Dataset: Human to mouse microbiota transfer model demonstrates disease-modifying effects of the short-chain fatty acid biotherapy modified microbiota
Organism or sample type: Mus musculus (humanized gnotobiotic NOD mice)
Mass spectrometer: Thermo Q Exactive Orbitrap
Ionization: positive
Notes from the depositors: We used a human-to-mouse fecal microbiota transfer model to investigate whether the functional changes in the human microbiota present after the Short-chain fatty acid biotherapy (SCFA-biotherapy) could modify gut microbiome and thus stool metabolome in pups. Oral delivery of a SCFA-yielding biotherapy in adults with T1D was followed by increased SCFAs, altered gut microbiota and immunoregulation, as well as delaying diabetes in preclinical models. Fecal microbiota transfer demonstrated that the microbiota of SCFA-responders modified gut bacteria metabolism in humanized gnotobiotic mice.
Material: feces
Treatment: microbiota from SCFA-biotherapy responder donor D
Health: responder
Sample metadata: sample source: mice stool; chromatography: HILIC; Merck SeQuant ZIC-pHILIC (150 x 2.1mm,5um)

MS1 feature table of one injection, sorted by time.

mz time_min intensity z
448.2815 4.63 1.7e6 -
230.0850 4.63 1.5e6 -
362.1239 4.63 1.3e6 -
366.2029 4.63 1.3e6 -
272.1134 4.64 4.5e6 -
402.2855 4.64 2.6e6 -
342.2035 4.64 2.5e6 -
428.3008 4.64 1.9e6 -
239.1498 4.64 1.8e6 -
241.0711 4.64 1.7e6 -
334.1774 4.64 1.5e6 -
395.3001 4.64 1.5e6 -
336.1440 4.64 1.5e6 -
411.2379 4.66 2.5e6 -
377.2901 4.66 1.9e6 -
256.1759 4.66 1.8e6 -
148.0971 4.66 1.5e6 -
520.2805 4.66 1.5e6 -
280.1658 4.66 1.3e6 -
452.3122 4.67 4.6e6 1
468.3086 4.67 3.0e6 -
355.1872 4.67 2.9e6 -
349.2588 4.67 2.6e6 -
400.2697 4.67 1.5e6 -
389.2042 4.67 1.4e6 -
338.1728 4.67 1.2e6 -
635.3401 4.67 1.1e6 -
277.1290 4.69 5.6e6 -
331.2482 4.69 4.3e6 -
311.2223 4.69 4.2e6 -
603.3033 4.69 3.8e6 1
541.2663 4.69 3.7e6 -
332.1821 4.69 3.6e6 -
542.2709 4.69 2.6e6 -
329.2326 4.69 2.4e6 -
378.2493 4.69 2.3e6 -
460.2922 4.69 2.2e6 -
405.2174 4.69 2.0e6 -
429.2353 4.69 1.9e6 -
425.2400 4.69 1.9e6 -
386.2540 4.69 1.8e6 -
332.2188 4.69 1.8e6 -
450.2972 4.69 1.7e6 -
511.2547 4.69 1.6e6 -
434.2559 4.69 1.6e6 -
414.2516 4.69 1.5e6 -
609.3264 4.69 1.5e6 -
410.1640 4.69 1.3e6 -
195.1232 4.69 1.3e6 -
547.3122 4.69 1.2e6 -
292.2131 4.69 1.2e6 -
549.2920 4.70 6.2e6 1
423.2749 4.70 1.7e6 -
397.2006 4.70 1.4e6 -
318.2280 4.70 1.4e6 -
589.2884 4.70 1.2e6 -
466.2906 4.70 1.2e6 -
347.2432 4.72 4.2e6 -
439.2558 4.72 1.4e6 -
573.3261 4.72 1.3e6 -
498.2886 4.78 1.4e6 -
636.5555 4.79 1.3e6 -
429.3733 4.79 1.3e6 -
440.3609 4.81 1.1e6 -
337.2735 4.82 2.6e6 -
441.2019 4.82 1.2e6 -
455.3515 4.84 2.7e6 -
310.2744 4.85 3.0e6 1
504.3701 4.85 1.3e6 -
459.3813 4.85 1.2e6 -
410.3271 4.87 5.3e6 -
439.3576 4.87 2.9e6 -
272.0639 4.87 2.8e6 -
373.3143 4.88 4.8e6 -
471.3470 4.88 3.7e6 1
357.3004 4.88 1.6e6 -
357.2812 4.88 1.3e6 -
586.3419 4.90 2.8e6 -
473.3626 4.90 2.8e6 1
360.2137 4.90 2.4e6 -
516.3001 4.90 2.3e6 -
491.3731 4.90 1.9e6 -
423.3620 4.90 1.7e6 -
417.2030 4.90 1.3e6 -
244.1911 4.90 1.3e6 -
376.1881 4.90 1.2e6 -
364.1388 4.90 1.1e6 -
341.1705 4.91 4.3e6 -
666.4594 4.91 1.3e6 -
506.3843 4.91 1.2e6 -
279.1714 4.93 4.0e6 -
256.0690 4.93 2.9e6 -
424.3069 4.93 2.5e6 -
180.1023 4.93 2.4e6 -
371.2426 4.93 1.4e6 -
624.4479 4.93 1.3e6 -
520.3666 4.94 3.9e6 1
305.1869 4.94 3.2e6 1
477.2714 4.94 3.0e6 -
413.1740 4.94 2.2e6 -
524.2613 4.94 1.9e6 -
407.2037 4.94 1.6e6 -
321.1453 4.96 2.9e6 -
391.2870 4.96 1.9e6 -
402.2491 4.96 1.9e6 -
379.3057 4.96 1.7e6 -
194.1181 4.96 1.6e6 -
316.2238 4.96 1.5e6 -
473.2121 4.96 1.4e6 -
373.2755 4.96 1.3e6 -
339.1932 4.96 1.2e6 -
382.1983 4.96 1.2e6 -
361.1768 4.96 1.2e6 -
251.1646 4.97 3.8e6 -
181.0864 4.97 3.6e6 -
294.1558 4.97 3.6e6 -
265.1551 4.97 2.5e6 -
328.1880 4.97 2.3e6 -
407.1817 4.97 1.8e6 -
357.2050 4.97 1.7e6 -
274.1080 4.97 1.7e6 -
289.1786 4.97 1.7e6 -
343.1871 4.97 1.7e6 -
442.2450 4.97 1.6e6 -
367.2105 4.97 1.6e6 -
380.2186 4.97 1.5e6 -
410.2266 4.97 1.4e6 -
368.2181 4.97 1.4e6 -
372.2144 4.97 1.3e6 -
398.2291 4.97 1.3e6 -
525.2650 4.97 1.3e6 -
312.2258 4.97 1.2e6 -
448.1711 4.97 1.2e6 -
404.1774 4.97 1.2e6 -
350.2075 4.97 1.1e6 -
332.1823 4.99 6.4e6 1
291.1959 4.99 6.3e6 1
227.1286 4.99 4.8e6 -
191.0922 4.99 4.5e6 -
358.1984 4.99 4.3e6 1
405.2192 4.99 4.0e6 -
425.2398 4.99 3.9e6 -
362.1715 4.99 3.8e6 -
429.2350 4.99 3.8e6 -
342.2039 4.99 3.2e6 -
332.2196 4.99 3.2e6 -
325.1762 4.99 2.8e6 -
87.0441 4.99 2.7e6 -
349.2590 4.99 2.6e6 -
324.1923 4.99 2.6e6 -
388.1872 4.99 2.5e6 -
340.1876 4.99 2.5e6 -
365.1709 4.99 2.4e6 -
319.1661 4.99 2.4e6 -
393.2271 4.99 2.4e6 -
375.2161 4.99 2.1e6 -
410.1636 4.99 2.1e6 -
300.1809 4.99 2.0e6 -
350.1731 4.99 1.9e6 -
434.2564 4.99 1.9e6 -
366.2029 4.99 1.8e6 -
438.2339 4.99 1.7e6 -
486.2239 4.99 1.7e6 -
361.1406 4.99 1.7e6 -
285.1818 4.99 1.6e6 -
409.1977 4.99 1.5e6 -
283.1536 4.99 1.5e6 -
496.2395 4.99 1.4e6 -
354.2033 4.99 1.4e6 -
351.1921 4.99 1.4e6 -
391.2677 4.99 1.4e6 -
439.2561 4.99 1.4e6 -
292.2127 4.99 1.3e6 -
267.1958 4.99 1.2e6 -
265.1430 4.99 1.2e6 -
314.2331 4.99 1.2e6 -
327.2177 5.00 5.4e6 -
391.2091 5.00 5.2e6 -
347.2434 5.00 5.2e6 -
397.1981 5.00 4.9e6 -
541.2664 5.00 4.7e6 -
378.2490 5.00 4.4e6 -
364.2705 5.00 4.3e6 -
415.2195 5.00 3.9e6 1
364.1876 5.00 3.6e6 -
336.1924 5.00 3.5e6 -
280.1654 5.00 3.3e6 -
452.2399 5.00 3.3e6 -
338.1725 5.00 3.3e6 -
356.1894 5.00 2.9e6 -
424.2083 5.00 2.7e6 -
300.2026 5.00 2.7e6 -
360.2382 5.00 2.6e6 -
343.2115 5.00 2.6e6 -
325.2011 5.00 2.5e6 -
322.1776 5.00 2.5e6 -
328.2222 5.00 2.3e6 -
307.1908 5.00 2.3e6 -
534.2936 5.00 2.2e6 -
369.2275 5.00 2.1e6 -
